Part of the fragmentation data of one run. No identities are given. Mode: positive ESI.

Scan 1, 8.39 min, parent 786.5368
  664.4577 145
  663.4549 329
  608.3925 186
  607.3920 431
  552.3304 146
  551.3267 420
  496.2650 113
  495.2622 382
  439.1997 68
  125.0626 82
  124.0598 1000
  122.0683 67
  105.0403 78

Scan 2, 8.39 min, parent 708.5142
  665.4636 55
  664.4574 254
  663.4543 537
  609.3993 65
  608.3931 364
  607.3911 910
  553.3304 81
  552.3322 380
  551.3271 1000
  497.2696 41
  496.2661 231
  495.2621 838
  440.2061 45
  439.1974 184

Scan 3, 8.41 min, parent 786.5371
  664.4585 155
  663.4542 235
  608.3919 191
  607.3903 394
  552.3313 150
  551.3272 438
  496.2644 121
  495.2632 419
  439.1996 61
  125.0625 76
  124.0600 1000
  122.0695 98
  105.0407 65

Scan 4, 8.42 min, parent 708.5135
  665.4637 51
  664.4565 242
  663.4545 544
  609.3982 85
  608.3950 389
  607.3902 903
  553.3306 62
  552.3310 362
  551.3266 1000
  497.2696 63
  496.2672 270
  495.2628 803
  440.2011 45
  439.1988 188

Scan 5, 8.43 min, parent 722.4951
  686.4412 339
  685.4376 1000
  663.4544 63
  608.3920 45
  607.3896 112
  552.3315 47
  551.3278 140
  496.2661 42
  495.2633 139

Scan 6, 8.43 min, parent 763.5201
  664.4582 109
  664.3209 78
  663.4510 293
  608.3903 172
  607.3912 272
  552.3299 121
  551.3262 332
  496.2654 85
  495.2622 363
  439.1948 67
  102.0969 254
  102.0427 79
  101.0409 1000
  98.0399 57

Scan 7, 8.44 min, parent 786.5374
  664.4567 154
  663.4527 216
  608.3961 146
  607.3903 401
  552.3293 162
  551.3272 471
  496.2652 134
  495.2617 396
  439.1978 84
  125.0619 80
  124.0599 1000
  122.0687 98
  105.0403 65

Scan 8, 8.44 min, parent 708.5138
  665.4601 70
  664.4594 271
  663.4548 549
  609.3975 102
  608.3958 434
  607.3922 942
  553.3361 81
  552.3301 483
  551.3270 1000
  496.2671 319
  495.2629 970
  440.1973 42
  439.1973 193

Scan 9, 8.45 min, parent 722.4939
  686.4406 359
  685.4366 1000
  663.4548 40
  607.3915 86
  552.3296 45
  551.3268 102
  495.2629 93

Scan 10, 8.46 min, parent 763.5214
  761.5447 55
  664.4573 86
  663.4572 100
  608.3925 55
  607.3915 213
  552.3411 44
  551.3243 130
  496.2681 57
  495.2636 191
  102.0963 103
  102.0447 68
  101.0408 1000

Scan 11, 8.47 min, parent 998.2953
  503.1049 52
  447.1110 52
  446.1161 83
  445.1151 177
  431.0801 85
  430.0838 162
  429.0827 328
  415.0305 63
  373.0882 114
  372.0917 149
  371.0920 417
  361.0163 75
  360.0210 105
  359.0196 314
  357.0590 201
  356.0620 290
  355.0609 1000
  341.0105 66
  301.0489 47
  300.0508 91
  299.0503 397
  297.0709 61
  284.9981 126
  281.0384 94
  239.0795 78
  223.0467 157
  167.0321 51
  149.0206 61

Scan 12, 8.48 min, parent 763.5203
  664.3194 52
  663.4540 144
  608.3959 56
  607.3909 160
  552.3361 57
  551.3254 274
  496.2660 92
  495.2617 144
  102.0975 170
  102.0436 62
  101.0407 1000

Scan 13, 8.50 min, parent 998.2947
  503.1002 53
  446.1143 77
  445.1134 170
  431.0816 91
  430.0834 146
  429.0835 359
  415.0289 55
  373.0898 161
  372.0935 187
  371.0923 510
  361.0187 92
  360.0204 110
  359.0202 373
  358.0595 48
  357.0601 197
  356.0610 362
  355.0606 1000
  341.0090 66
  300.0501 82
  299.0500 385
  297.0678 79
  284.9975 117
  281.0375 96
  239.0768 58
  225.0253 73
  223.0470 132
  167.0329 52
  149.0204 52

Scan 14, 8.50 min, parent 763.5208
  663.4562 67
  608.3903 68
  607.3871 158
  552.3352 56
  551.3254 116
  495.2615 128
  102.0967 127
  102.0446 58
  101.0408 1000

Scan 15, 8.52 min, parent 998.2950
  503.1022 56
  446.1159 51
  445.1142 165
  431.0810 92
  430.0842 135
  429.0840 358
  415.0303 65
  373.0810 80
  372.0948 127
  371.0933 454
  361.0174 69
  360.0200 98
  359.0200 423
  357.0598 176
  356.0610 310
  355.0612 1000
  341.0079 82
  301.0483 52
  300.0509 83
  299.0499 400
  297.0710 64
  284.9972 159
  281.0377 99
  239.0785 49
  225.0263 66
  223.0460 130
  167.0324 67
  149.0208 55

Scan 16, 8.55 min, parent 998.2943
  503.1037 58
  446.1146 69
  445.1144 151
  431.0816 97
  430.0839 139
  429.0828 326
  415.0322 64
  373.0857 97
  372.0938 159
  371.0924 442
  361.0183 84
  360.0193 113
  359.0199 369
  358.0583 52
  357.0593 215
  356.0618 340
  355.0611 1000
  341.0084 69
  300.0499 93
  299.0504 349
  297.0708 75
  284.9974 149
  281.0385 105
  239.0795 65
  225.0256 60
  223.0468 172
  167.0339 70
  149.0209 66

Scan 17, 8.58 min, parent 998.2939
  503.1045 55
  446.1150 64
  445.1143 165
  431.0820 79
  430.0838 152
  429.0840 325
  415.0302 57
  373.0865 101
  372.0939 172
  371.0931 438
  361.0179 72
  360.0217 125
  359.0204 421
  358.0590 48
  357.0590 232
  356.0620 365
  355.0610 1000
  341.0088 92
  301.0512 65
  300.0511 83
  299.0501 400
  297.0720 64
  284.9964 169
  281.0383 102
  239.0788 47
  225.0274 71
  223.0466 140
  167.0329 58

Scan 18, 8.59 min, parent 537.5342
  300.2929 43
  299.2920 162
  283.2697 219
  282.2659 1000
  281.2811 116

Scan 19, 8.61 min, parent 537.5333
  299.2934 139
  283.2680 225
  282.2661 1000
  281.2811 129

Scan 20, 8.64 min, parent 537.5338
  299.2932 164
  283.2693 220
  282.2668 1000
  281.2827 179

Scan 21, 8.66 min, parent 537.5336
  299.2932 145
  283.2696 199
  282.2663 1000
  281.2812 129

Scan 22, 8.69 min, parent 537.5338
  299.2946 168
  283.2698 266
  282.2664 1000
  281.2822 174

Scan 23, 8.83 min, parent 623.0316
  623.0325 936
  559.0212 53
  558.0162 343
  541.0115 107
  540.0039 1000
  478.9855 58
  477.9865 358
  475.9901 308
  457.9802 50
  456.9789 43
  455.9812 258
  415.9649 151
  413.9726 163
  395.9607 51
  393.9645 253
  373.9599 74
  353.9468 52
  351.9503 122
  333.9400 47
  331.9430 107
  311.9416 41
  309.9415 53
  289.9311 104
  269.9230 68
  125.9651 46

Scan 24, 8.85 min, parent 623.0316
  623.0309 795
  558.0161 350
  541.0039 64
  540.0034 1000
  478.9839 71
  477.9833 394
  475.9887 166
  457.9781 46
  455.9836 172
  415.9662 153
  413.9699 107
  411.9749 44
  395.9596 48
  393.9642 194
  371.9576 41
  352.9354 48
  351.9488 93
  333.9386 66
  331.9450 147
  311.9362 56
  289.9320 88
  274.9207 52

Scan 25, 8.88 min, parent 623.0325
  623.0300 840
  558.0126 325
  541.0082 67
  540.0038 1000
  494.0035 96
  478.9858 41
  477.9845 512
  475.9879 252
  457.9761 76
  455.9828 196
  415.9678 141
  413.9713 169
  393.9652 307
  391.9678 56
  373.9526 52
  354.9296 47
  352.9420 42
  351.9489 85
  331.9446 166
  291.9241 72
  290.9146 79
  289.9322 103
  274.9154 49
  186.9411 40
  125.9646 66

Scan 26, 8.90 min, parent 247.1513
  165.0906 104
  148.0629 273
  125.0620 68
  124.0600 1000
  107.0311 74
  83.0274 52

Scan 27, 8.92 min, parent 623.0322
  623.0303 914
  558.0135 316
  541.0091 85
  540.0048 1000
  478.9749 40
  477.9839 307
  475.9915 243
  457.9792 52
  455.9818 220
  415.9639 169
  413.9707 137
  395.9616 50
  393.9618 198
  352.9384 41
  351.9520 82
  349.9536 65
  331.9463 131
  290.9135 44
  289.9302 118
  288.9200 40
  269.9254 47
  267.9268 42
  247.9204 46

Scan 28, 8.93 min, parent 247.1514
  165.0909 107
  148.0626 225
  125.0616 50
  124.0600 1000
  107.0306 77

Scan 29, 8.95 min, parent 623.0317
  623.0313 999
  558.0109 353
  541.0034 78
  540.0031 1000
  478.9879 57
  477.9846 428
  475.9868 257
  457.9760 63
  455.9838 198
  415.9653 120
  413.9696 170
  393.9630 208
  353.9438 71
  352.9363 44
  351.9519 91
  333.9386 42
  331.9432 95
  311.9351 51
  291.9277 48
  289.9325 84
  287.9363 59
  269.9238 46
  158.9418 44
  125.9637 44

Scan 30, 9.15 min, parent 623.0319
  623.0320 731
  558.0153 353
  541.0071 92
  540.0043 1000
  478.9849 58
  477.9854 360
  475.9907 252
  457.9797 70
  455.9842 200
  415.9678 131
  413.9701 152
  395.9619 44
  393.9656 236
  373.9572 47
  351.9513 88
  349.9562 43
  333.9385 42
  331.9431 151
  329.9468 47
  290.9143 61
  289.9314 104
  287.9341 50
  269.9232 53
  248.9653 49
  125.9653 58

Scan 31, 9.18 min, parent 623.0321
  623.0317 962
  558.0135 375
  541.0023 78
  540.0038 1000
  478.9813 51
  477.9843 392
  475.9883 274
  457.9788 77
  455.9816 208
  415.9659 163
  413.9708 177
  395.9609 52
  393.9636 272
  373.9540 60
  351.9500 127
  349.9535 41
  331.9432 127
  329.9468 74
  311.9369 55
  309.9398 44
  291.9256 54
  290.9167 55
  289.9299 91
  274.9172 51
  269.9240 46
  125.9640 46

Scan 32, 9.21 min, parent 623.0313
  623.0318 961
  558.0162 351
  541.0089 86
  540.0040 1000
  478.9830 40
  477.9861 426
  475.9892 197
  457.9757 57
  455.9828 158
  415.9657 127
  413.9690 156
  393.9634 220
  373.9567 64
  353.9466 49
  351.9513 89
  331.9445 107
  329.9471 42
  309.9403 42
  291.9279 44
  290.9182 42
  289.9310 54
  287.9329 53
  269.9233 57

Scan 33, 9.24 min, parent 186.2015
  186.2007 1000
  81.0354 47
  74.0620 158

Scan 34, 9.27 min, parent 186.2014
  186.2011 1000
  142.1322 38
  74.0615 134

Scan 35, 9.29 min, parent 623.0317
  623.0316 919
  558.0156 303
  541.0039 94
  540.0038 1000
  477.9847 364
  475.9902 189
  457.9768 67
  455.9834 190
  415.9664 141
  413.9709 136
  393.9639 194
  353.9479 46
  351.9505 81
  333.9397 54
  331.9437 116
  291.9269 40
  290.9161 45
  289.9303 74
  287.9349 41

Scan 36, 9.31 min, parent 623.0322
  623.0325 926
  558.0150 333
  541.0054 105
  540.0034 1000
  478.9860 47
  477.9845 384
  475.9906 222
  457.9782 75
  455.9811 198
  415.9650 130
  413.9719 123
  393.9635 228
  373.9560 43
  353.9462 54
  351.9515 86
  331.9440 114
  329.9477 44
  291.9249 50
  289.9311 94
  274.9186 41
  269.9223 51

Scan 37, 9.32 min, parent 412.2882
  301.1035 445
  300.2490 282
  299.2462 1000
  285.0795 45
  284.0754 171
  186.0939 46
  137.1061 44
  129.0754 181
  123.0903 54
  109.0719 54
  103.0089 57
  84.0481 371

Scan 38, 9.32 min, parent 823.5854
  823.5833 141
  525.4726 81
  524.4720 453
  523.4688 1000
  301.1048 143
  285.0218 43
  123.0902 42

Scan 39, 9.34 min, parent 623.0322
  623.0316 817
  559.0165 41
  558.0151 302
  541.0049 102
  540.0034 1000
  477.9859 400
  475.9909 221
  457.9794 61
  455.9832 203
  415.9663 136
  413.9706 168
  393.9642 248
  373.9569 48
  353.9458 47
  352.9349 41
  351.9513 93
  333.9403 44
  331.9441 131
  329.9465 49
  311.9362 44
  309.9394 41
  291.9267 47
  290.9144 44
  289.9317 77
  287.9359 59
  269.9249 48
  125.9645 46

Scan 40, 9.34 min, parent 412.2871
  357.1347 65
  302.1059 60
  301.1048 350
  300.2494 236
  299.2466 1000
  284.0711 75
  283.0878 51
  266.0652 167
  187.0990 42
  186.0905 96
  137.1063 92
  129.0776 110
  123.0907 50
  109.0709 82
  95.0548 120
  84.0488 190
  71.0475 57

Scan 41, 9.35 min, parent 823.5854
  823.5861 147
  525.4778 70
  524.4722 393
  523.4713 1000
  301.1033 152

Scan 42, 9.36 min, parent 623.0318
  623.0319 1000
  558.0158 319
  541.0081 90
  540.0039 970
  477.9854 389
  475.9890 241
  457.9782 65
  455.9825 173
  415.9656 137
  413.9702 168
  395.9580 66
  393.9635 240
  373.9560 48
  353.9472 46
  351.9499 94
  331.9437 129
  311.9373 41
  291.9268 47
  290.9155 44
  289.9301 72
  287.9355 63
  125.9654 41

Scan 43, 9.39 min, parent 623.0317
  623.0317 886
  558.0151 316
  541.0063 106
  540.0037 1000
  478.9850 45
  477.9860 391
  475.9897 243
  457.9795 76
  455.9827 215
  415.9661 159
  413.9707 153
  395.9594 46
  393.9642 240
  373.9548 64
  353.9457 56
  351.9506 123
  333.9401 43
  331.9445 143
  329.9490 41
  311.9358 41
  291.9260 43
  290.9136 53
  289.9305 88
  287.9346 55
  269.9236 52
  245.9217 46
  125.9650 53

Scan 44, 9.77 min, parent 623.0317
  623.0316 855
  558.0149 354
  541.0048 94
  540.0043 1000
  478.9829 44
  477.9851 397
  475.9904 255
  457.9785 68
  455.9826 196
  415.9659 131
  413.9711 154
  395.9592 42
  393.9636 262
  373.9569 50
  353.9468 47
  351.9513 99
  331.9438 133
  329.9484 45
  291.9254 43
  290.9146 45
  289.9297 84
  287.9352 47
  269.9230 53

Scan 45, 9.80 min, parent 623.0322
  623.0312 871
  558.0148 340
  541.0052 95
  540.0040 1000
  477.9855 378
  475.9895 219
  457.9794 64
  455.9825 201
  415.9661 143
  413.9702 149
  395.9594 49
  393.9635 235
  373.9563 50
  353.9463 45
  351.9513 99
  333.9392 42
  331.9439 138
  329.9484 49
  291.9254 42
  290.9152 51
  289.9309 80
  287.9344 43
  269.9232 46

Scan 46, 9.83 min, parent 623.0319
  623.0320 862
  558.0156 336
  541.0061 96
  540.0040 1000
  477.9850 381
  475.9897 256
  457.9779 65
  455.9830 211
  415.9663 152
  413.9709 155
  395.9586 45
  393.9634 255
  373.9560 45
  353.9467 50
  351.9510 100
  333.9399 48
  331.9432 124
  329.9479 45
  291.9274 43
  290.9142 51
  289.9306 87
  287.9355 45
  269.9228 50

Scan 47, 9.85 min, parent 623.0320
  623.0314 909
  558.0154 335
  541.0063 83
  540.0040 1000
  477.9852 381
  475.9898 274
  457.9783 73
  455.9824 211
  415.9659 148
  413.9713 182
  395.9581 44
  393.9636 270
  373.9570 43
  353.9466 49
  351.9514 110
  333.9386 44
  331.9437 145
  329.9485 45
  291.9257 49
  290.9149 46
  289.9307 75
  287.9347 52
  269.9230 50
  125.9647 44

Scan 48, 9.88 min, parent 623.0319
  623.0309 853
  558.0149 324
  541.0063 96
  540.0037 1000
  478.9836 40
  477.9853 397
  475.9894 271
  457.9780 72
  455.9819 221
  415.9662 150
  413.9708 159
  395.9596 44
  393.9635 243
  373.9570 57
  353.9465 55
  351.9505 107
  331.9437 146
  329.9478 45
  311.9366 40
  291.9265 46
  290.9151 44
  289.9308 78
  287.9349 46
  269.9231 51
  125.9650 42

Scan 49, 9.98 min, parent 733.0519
  645.0148 51
  644.0112 485
  623.0320 140
  622.0285 1000
  602.0207 90
  386.0138 152
  377.0081 586
  166.9996 103
  148.9880 296
  130.9752 365

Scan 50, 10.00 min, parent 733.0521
  645.0153 58
  644.0097 619
  623.0318 181
  622.0270 1000
  602.0231 88
  386.0138 109
  377.0081 583
  167.0007 147
  148.9875 327
  130.9758 310

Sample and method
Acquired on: impact HD
Study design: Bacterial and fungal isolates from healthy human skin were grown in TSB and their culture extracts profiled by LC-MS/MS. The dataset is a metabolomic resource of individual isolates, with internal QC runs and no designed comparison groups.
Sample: run type: pooled QC
Title: Human Skin Microbiome Isolates
